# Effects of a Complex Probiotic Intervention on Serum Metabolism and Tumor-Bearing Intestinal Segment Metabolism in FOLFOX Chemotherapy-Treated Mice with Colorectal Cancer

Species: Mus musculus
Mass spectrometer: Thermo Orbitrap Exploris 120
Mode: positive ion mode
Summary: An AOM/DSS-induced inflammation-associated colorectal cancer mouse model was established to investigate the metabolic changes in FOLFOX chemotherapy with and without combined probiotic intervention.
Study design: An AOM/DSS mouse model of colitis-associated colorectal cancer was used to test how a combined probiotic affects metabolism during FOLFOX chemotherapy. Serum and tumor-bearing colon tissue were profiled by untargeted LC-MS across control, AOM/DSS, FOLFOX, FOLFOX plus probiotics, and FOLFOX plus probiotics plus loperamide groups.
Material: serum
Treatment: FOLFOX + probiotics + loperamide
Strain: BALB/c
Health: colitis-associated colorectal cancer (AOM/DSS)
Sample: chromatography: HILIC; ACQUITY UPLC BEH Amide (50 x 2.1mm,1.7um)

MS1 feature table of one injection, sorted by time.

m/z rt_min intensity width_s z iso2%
79.452 1.66 1.2e6 14 - -
302.088 1.66 8.0e5 13 - -
226.159 1.66 4.3e5 64 - -
128.070 1.66 4.0e5 11 - -
84.081 1.66 3.8e5 10 - -
773.651 1.67 2.8e6 3 1 -
90.521 1.67 2.8e6 13 - -
751.574 1.67 2.5e6 4 1 -
87.295 1.67 2.1e6 4 - -
90.297 1.67 1.8e6 9 - -
851.637 1.67 1.8e6 3 - -
84.181 1.67 1.8e6 3 - -
779.603 1.67 1.7e6 3 1 -
394.295 1.67 1.4e6 8 1 -
708.596 1.67 1.4e6 8 - -
849.620 1.67 1.2e6 3 - -
118.032 1.67 1.0e6 4 - -
830.681 1.67 1.0e6 3 - -
87.407 1.67 9.6e5 3 - -
87.071 1.67 9.2e5 3 - -
769.616 1.67 8.5e5 3 - -
194.081 1.67 8.3e5 3 - -
90.633 1.67 6.9e5 11 - -
84.292 1.67 6.7e5 4 - -
762.588 1.67 6.4e5 7 - -
88.852 1.67 5.8e5 10 - -
606.451 1.67 5.5e5 3 - -
83.957 1.67 5.3e5 4 - -
112.050 1.67 4.2e5 3 - -
464.386 1.67 3.9e5 9 - -
89.962 1.67 3.7e5 9 - -
87.183 1.67 3.6e5 3 - -
312.130 1.67 3.5e5 3 - -
180.088 1.67 3.0e5 3 - -
81.177 1.68 3.0e6 5 - -
767.542 1.68 2.1e6 3 - -
580.432 1.68 1.9e6 6 - -
807.568 1.68 1.7e6 7 1 -
677.561 1.68 1.7e6 3 - -
678.561 1.68 1.3e6 3 - -
827.660 1.68 1.1e6 15 1 -
80.842 1.68 1.0e6 5 - -
803.661 1.68 1.0e6 3 - -
392.278 1.68 9.0e5 4 - -
358.295 1.68 7.8e5 7 - -
84.405 1.68 7.4e5 3 - -
739.575 1.68 6.1e5 5 - -
749.558 1.68 6.0e5 4 - -
594.447 1.68 5.7e5 3 - -
132.102 1.68 4.3e5 4 - -
298.114 1.69 1.1e6 5 - -
536.406 1.69 1.0e6 5 - -
1079.861 1.69 9.3e5 3 2 -
1084.822 1.69 9.2e5 5 - -
436.354 1.69 7.0e5 3 - -
1088.347 1.69 6.8e5 5 - -
115.086 1.69 5.2e5 5 - -
82.847 1.69 4.1e5 4 - -
76.618 1.70 2.1e6 3 - -
736.565 1.70 1.6e6 5 2 -
81.513 1.70 1.3e6 6 - -
174.127 1.70 4.0e5 5 - -
79.733 1.72 1.5e6 7 - -
76.729 1.72 1.2e6 3 - -
578.419 1.72 7.3e5 6 - -
713.558 1.72 6.8e5 5 - -
79.844 1.72 6.5e5 7 - -
80.618 1.73 1.1e6 7 - -
835.604 1.73 9.9e5 6 - -
570.455 1.73 5.3e5 8 - -
1065.851 1.74 2.6e6 7 2 -
714.562 1.74 1.9e6 7 - -
78.510 1.74 1.9e6 7 - -
175.896 1.74 1.3e6 8 - -
801.540 1.74 1.2e6 6 - -
155.174 1.74 9.2e5 4 - -
1065.343 1.74 8.6e5 3 - -
739.511 1.75 2.0e6 9 1 -
176.019 1.75 1.8e6 6 - -
596.344 1.75 1.3e6 5 - -
182.048 1.75 9.7e5 3 - -
811.607 1.75 9.0e5 17 - -
176.146 1.75 6.0e5 8 - -
302.214 1.76 2.9e6 5 1 -
77.950 1.76 2.4e6 6 - -
572.372 1.76 1.9e6 6 1 -
371.264 1.76 1.8e6 6 2 -
75.061 1.76 1.6e6 3 - -
1073.833 1.76 1.5e6 5 2 -
699.539 1.76 1.4e6 6 - -
391.777 1.76 1.1e6 3 - -
175.891 1.76 8.0e5 9 - -
82.393 1.76 7.9e5 7 - -
80.729 1.76 6.3e5 8 - -
76.841 1.76 5.2e5 5 - -
508.376 1.77 2.6e6 7 1 -
687.542 1.77 1.9e6 7 1 -
724.548 1.77 1.6e6 7 - -
80.618 1.77 1.2e6 3 - -
727.514 1.77 1.2e6 6 - -
636.495 1.77 9.6e5 4 - -
722.037 1.77 6.6e5 4 - -
976.237 1.77 6.3e5 3 - -
185.077 1.77 5.9e5 13 - -
176.142 1.77 5.3e5 5 - -
725.523 1.77 5.0e5 3 - -
76.730 1.78 2.4e6 5 - -
1136.672 1.78 1.9e6 4 1 -
551.389 1.78 1.7e6 6 - -
622.478 1.78 1.2e6 6 - -
711.542 1.79 1.6e6 6 1 -
633.447 1.79 1.5e6 3 - -
634.481 1.79 9.7e5 7 - -
121.301 1.79 8.0e5 3 - -
697.524 1.79 7.6e5 3 - -
75.172 1.79 7.2e5 5 - -
151.032 1.79 6.8e5 3 - -
494.360 1.80 3.2e6 5 1 -
606.295 1.80 2.6e6 5 - -
673.527 1.80 2.6e6 6 1 -
75.061 1.80 2.1e6 3 - -
783.571 1.80 7.0e5 6 - -
283.172 1.80 6.8e5 3 - -
122.071 1.80 6.5e5 5 - -
70.065 1.80 3.8e5 4 - -
506.360 1.81 3.1e6 5 1 -
116.415 1.81 2.2e6 4 - -
342.264 1.81 2.0e6 4 - -
1131.825 1.81 2.0e6 3 1 -
525.321 1.81 1.5e6 3 - -
116.527 1.81 1.2e6 4 - -
1129.810 1.81 1.0e6 3 - -
630.446 1.81 7.0e5 4 - -
438.321 1.81 6.7e5 3 - -
118.634 1.81 6.4e5 4 - -
83.060 1.81 6.2e5 6 - -
90.091 1.81 4.7e5 5 - -
130.085 1.81 4.1e5 5 - -
817.678 1.81 3.7e5 4 - -
560.312 1.83 2.7e6 5 1 -
831.693 1.83 2.4e6 6 1 -
1003.709 1.83 2.1e6 3 1 -
647.511 1.83 1.8e6 5 1 -
661.527 1.83 1.1e6 6 1 -
116.191 1.83 1.0e6 3 - -
116.079 1.83 1.0e6 3 - -
108.055 1.83 9.6e5 7 - -
592.434 1.83 8.9e5 5 - -
1127.796 1.83 6.1e5 3 - -
835.605 1.83 5.0e5 5 - -
122.081 1.83 4.3e5 5 - -
279.159 1.83 4.3e5 5 - -
328.247 1.83 4.2e5 5 - -
130.587 1.83 3.7e5 3 - -
751.461 1.84 3.2e6 3 1 -
1103.796 1.84 1.9e6 3 1 -
1031.700 1.84 1.9e6 4 1 -
115.967 1.84 1.8e6 3 - -
1049.659 1.84 1.5e6 5 - -
525.414 1.84 1.4e6 3 - -
158.012 1.84 1.2e6 7 - -
604.431 1.84 1.0e6 4 - -
1101.778 1.84 1.0e6 5 - -
504.345 1.84 8.7e5 4 - -
1051.667 1.84 8.2e5 3 - -
1001.690 1.84 7.5e5 3 - -
602.415 1.84 7.0e5 3 - -
1198.909 1.84 6.5e5 4 - -
118.032 1.84 4.7e5 5 - -
987.676 1.84 4.3e5 3 - -
115.743 1.84 4.1e5 3 - -
200.996 1.84 4.0e5 5 - -
226.159 1.84 3.6e5 5 - -
1029.686 1.85 3.3e6 3 1 -
829.678 1.85 2.9e6 7 1 -
975.678 1.85 2.4e6 3 1 -
749.444 1.85 1.3e6 3 - -
521.394 1.85 1.2e6 3 - -
532.337 1.85 1.0e6 5 - -
1099.765 1.85 9.8e5 3 - -
985.661 1.85 9.5e5 3 - -
803.662 1.85 6.3e5 5 - -
98.975 1.85 6.2e5 3 - -
747.430 1.86 3.4e6 3 1 -
112.853 1.86 3.3e6 3 - -
1075.763 1.86 2.9e6 5 - -
455.187 1.86 2.9e6 3 - -
1013.654 1.86 2.5e6 3 1 -
1037.655 1.86 2.1e6 3 1 -
112.964 1.86 1.8e6 3 - -
228.098 1.86 1.8e6 4 - -
961.659 1.86 1.7e6 5 1 -
181.028 1.86 1.5e6 10 - -
521.382 1.86 1.3e6 3 - -
1045.627 1.86 1.3e6 3 1 -
184.077 1.86 1.2e6 4 - -
496.048 1.86 1.2e6 3 - -
600.399 1.86 1.1e6 4 - -
598.387 1.86 1.0e6 3 - -
509.344 1.86 9.8e5 3 - -
165.051 1.86 8.8e5 5 - -
1027.664 1.86 8.0e5 3 - -
130.086 1.86 7.6e5 3 - -
619.479 1.86 6.8e5 3 - -
171.149 1.86 6.6e5 7 - -
566.417 1.87 3.0e6 4 1 86
594.485 1.87 2.6e6 3 - -
997.625 1.87 2.5e6 3 1 -
110.298 1.87 2.4e6 3 - -
140.002 1.87 2.2e6 7 - -
1077.689 1.87 1.9e6 5 - -
596.372 1.87 1.4e6 4 - -
124.086 1.87 1.3e6 3 - -
1050.660 1.87 1.2e6 5 - -
594.308 1.87 1.1e6 3 - -
199.001 1.87 1.0e6 15 - -
1117.717 1.88 2.4e6 3 - -
592.470 1.88 2.3e6 3 - -
118.298 1.88 2.2e6 3 - -
1057.718 1.88 1.6e6 7 - -
989.654 1.88 1.5e6 3 - -
1061.658 1.88 1.4e6 4 1 -
1120.737 1.88 1.1e6 3 - -
142.085 1.88 7.7e5 4 - -
566.455 1.89 2.6e6 4 - -
1081.717 1.89 2.2e6 3 - -
480.308 1.89 2.0e6 3 - -
115.520 1.89 1.4e6 5 - -
274.183 1.89 1.1e6 3 - -
771.428 1.89 8.7e5 4 - -
462.298 1.89 4.9e5 3 - -
121.412 1.90 2.4e6 3 - -
717.552 1.90 2.2e6 4 - -
565.329 1.90 1.6e6 3 - -
622.337 1.90 1.3e6 2 - -
316.248 1.90 1.1e6 3 - -
118.746 1.91 2.1e6 3 - -
1059.732 1.91 2.0e6 3 - -
582.425 1.91 1.2e6 4 - -
86.096 1.91 1.0e6 6 - -
116.638 1.92 2.2e6 3 - -
721.581 1.92 2.1e6 4 - -
478.291 1.92 1.9e6 4 - -
131.218 1.92 1.4e6 3 - -
1078.690 1.92 1.4e6 8 - -
1058.721 1.92 1.1e6 7 - -
131.344 1.92 7.8e5 3 - -
100.511 1.94 3.2e6 3 - -
131.094 1.94 2.3e6 5 - -
116.303 1.94 2.3e6 3 - -
1053.688 1.94 1.5e6 4 - -
504.346 1.94 1.4e6 5 - -
131.091 1.94 9.3e5 3 - -
538.424 1.95 3.4e6 3 - -
116.079 1.95 3.1e6 3 - -
454.291 1.95 2.2e6 3 - -
113.077 1.97 2.8e6 3 - -
1037.655 1.97 2.2e6 3 1 -
444.366 1.97 1.2e6 5 - -
124.083 1.97 1.1e6 5 - -
124.086 1.98 2.7e6 5 - -
104.107 1.98 2.5e6 7 - -
442.352 1.98 1.9e6 5 - -
127.031 1.98 1.6e6 3 - -
861.547 1.98 1.5e6 5 - -
130.086 1.98 1.2e6 3 - -
604.536 1.99 3.2e6 2 - -
1029.627 1.99 2.9e6 3 1 -
601.516 1.99 2.8e6 4 - -
496.631 1.99 2.8e6 4 - -
863.562 1.99 2.7e6 2 - -
124.210 1.99 2.3e6 4 - -
762.978 1.99 2.0e6 3 2 -
882.599 1.99 1.4e6 3 - -
170.245 1.99 1.1e6 3 - -
71.073 1.99 7.8e5 3 - -
247.921 1.99 7.6e5 3 - -
124.335 1.99 6.7e5 4 - -
1002.657 2.00 2.8e6 3 2 -
594.306 2.00 1.9e6 4 - -
504.307 2.01 2.6e6 3 - -
554.391 2.01 2.0e6 6 - -
515.312 2.01 2.0e6 3 - -
1001.652 2.01 1.4e6 3 - -
719.568 2.01 7.1e5 3 - -
440.336 2.02 2.5e6 3 - -
537.169 2.02 1.9e6 3 - -
995.606 2.02 1.7e6 2 - -
628.536 2.02 1.6e6 3 - -
516.305 2.02 1.6e6 3 - -
102.128 2.02 1.1e6 5 - -
812.542 2.02 1.1e6 3 1 -
532.281 2.02 1.1e6 2 - -
582.319 2.04 3.3e6 3 - -
500.276 2.04 3.0e6 3 1 -
931.578 2.04 2.4e6 2 - -
516.249 2.04 1.5e6 3 - -
813.683 2.04 1.5e6 4 1 -
971.607 2.04 1.3e6 3 - -
574.315 2.04 1.2e6 3 - -
436.281 2.04 1.2e6 3 - -
834.601 2.04 8.4e5 8 - -
731.605 2.04 7.9e5 4 - -
370.259 2.04 7.7e5 3 - -
466.293 2.04 7.1e5 3 - -
811.668 2.04 6.0e5 3 - -
138.055 2.04 5.3e5 3 - -
784.510 2.04 3.1e5 3 - -
78.175 2.04 2.3e5 4 - -
504.342 2.05 3.3e6 3 1 -
786.600 2.05 2.9e6 9 1 24
492.249 2.05 2.6e6 3 - -
540.366 2.05 2.3e6 3 1 -
806.569 2.05 2.1e6 8 1 29
760.583 2.05 1.9e6 8 1 -
490.290 2.05 1.7e6 3 1 -
722.372 2.05 1.4e6 3 1 -
506.264 2.05 1.4e6 3 - -
584.370 2.05 1.2e6 3 - -
782.569 2.05 1.2e6 8 1 -
170.117 2.05 1.1e6 3 - -
466.328 2.05 9.3e5 3 - -
538.385 2.05 9.0e5 4 1 -
313.273 2.05 8.2e5 3 - -
575.123 2.05 8.2e5 3 - -
576.331 2.05 7.6e5 2 - -
563.330 2.05 7.5e5 3 - -
784.582 2.05 7.3e5 7 - -
811.604 2.05 6.3e5 7 1 -
211.039 2.05 5.7e5 6 - -
310.201 2.05 5.7e5 3 - -
559.151 2.05 5.1e5 3 - -
524.318 2.05 4.9e5 3 - -
490.327 2.05 4.2e5 3 - -
701.558 2.05 3.9e5 5 - -
902.576 2.05 3.9e5 5 - -
138.043 2.05 3.3e5 3 - -
300.216 2.05 3.0e5 3 - -
632.313 2.05 2.9e5 3 - -
603.300 2.05 2.6e5 5 - -
856.511 2.05 2.0e5 3 - -
584.473 2.05 1.9e5 9 - -
558.319 2.06 2.3e6 3 1 -
248.168 2.06 2.2e6 3 - -
174.102 2.06 1.8e6 3 - -
452.276 2.06 7.3e5 3 1 -
231.141 2.06 6.5e5 3 - -
171.149 2.06 5.3e5 35 - -
514.229 2.06 5.2e5 3 - -
85.076 2.06 5.2e5 15 - -
526.351 2.06 4.4e5 3 - -
88.076 2.06 4.4e5 24 - -
188.128 2.06 4.1e5 3 - -
498.257 2.06 3.7e5 3 - -
226.159 2.06 3.5e5 76 - -
737.579 2.06 3.3e5 3 - -
524.329 2.06 2.8e5 5 - -
140.118 2.06 2.3e5 33 - -
210.110 2.06 2.2e5 3 - -
402.320 2.06 2.1e5 3 - -
597.283 2.06 1.9e5 3 - -
432.280 2.06 1.5e5 14 - -
170.012 2.06 1.5e5 6 - -
100.076 2.06 1.3e5 33 - -
412.306 2.07 3.0e6 3 1 -
288.217 2.07 2.9e6 3 1 -
275.142 2.07 1.7e6 2 - -
358.259 2.07 1.0e6 4 1 -
925.518 2.07 9.5e5 4 1 -
86.096 2.07 8.3e5 14 - -
588.365 2.07 6.0e5 4 - -
920.585 2.07 5.1e5 3 - -
909.544 2.07 4.9e5 6 1 -
452.312 2.07 4.4e5 3 - -
694.422 2.07 3.3e5 8 - -
315.134 2.07 3.1e5 4 - -
903.567 2.07 2.6e5 5 - -
672.409 2.07 2.6e5 7 2 -
832.641 2.07 2.5e5 3 - -
947.502 2.07 1.7e5 3 - -
780.552 2.07 1.3e5 7 - -
381.253 2.07 1.3e5 4 - -
628.500 2.07 1.2e5 15 - -
606.318 2.08 1.1e6 3 - -
622.290 2.08 9.1e5 3 1 -
566.323 2.08 8.4e5 5 1 -
114.066 2.08 6.8e5 33 - -
479.229 2.08 6.1e5 6 - -
169.076 2.08 5.8e5 18 - -
462.335 2.08 3.9e5 3 - -
658.286 2.08 3.6e5 4 - -
116.071 2.08 2.8e5 33 - -
130.159 2.08 2.3e5 30 - -
72.081 2.08 2.2e5 33 - -
219.076 2.08 2.1e5 9 - -
526.431 2.08 1.8e5 18 - -
240.102 2.09 2.8e6 5 1 -
440.313 2.09 2.4e6 3 1 -
385.342 2.09 2.5e5 3 - -
177.066 2.09 2.4e5 31 - -
